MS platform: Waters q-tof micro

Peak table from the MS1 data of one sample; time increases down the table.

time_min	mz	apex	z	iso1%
5.68	825.624	2.8e3	-	-
5.68	758.591	1.7e3	-	-
5.68	693.544	5.7e3	-	-
5.68	803.578	2.1e3	-	-
5.68	646.614	1.5e3	1	46
5.69	709.516	5.6e3	1	49
5.69	850.670	5.5e3	-	-
5.69	788.613	4.0e3	-	-
5.69	772.603	3.3e3	-	-
5.69	862.670	3.1e3	1	57
5.69	819.657	1.6e3	-	-
5.69	813.695	1.4e3	-	-
5.69	828.695	4.7e3	-	-
5.69	657.582	1.7e3	-	-
5.69	778.658	1.5e3	-	-
5.69	689.584	1.5e3	-	-
5.69	822.635	7.1e3	1	44
5.69	820.586	5.8e3	-	-
5.69	768.589	5.1e3	1	51
5.69	694.550	2.7e3	-	-
5.69	783.606	1.8e3	-	-
5.69	736.561	1.5e3	-	-
5.69	552.508	1.3e3	-	-
5.69	575.496	1.3e3	-	-
5.69	535.517	1.3e3	-	-
5.70	662.572	8.9e3	1	40
5.70	762.598	3.0e3	-	-
5.70	848.652	3.0e3	1	68
5.70	690.598	2.2e3	1	36
5.70	852.688	1.7e3	-	-
5.70	311.262	1.4e3	-	-
5.71	802.656	8.2e3	1	29
5.71	874.635	2.5e3	-	-
5.71	645.564	1.8e3	-	-
5.71	746.562	1.6e3	-	-
5.72	734.572	5.8e3	1	46
5.72	838.651	1.5e3	-	-
5.72	660.505	7.1e3	1	53
5.72	797.620	1.7e3	-	-
5.72	726.537	1.6e3	1	62
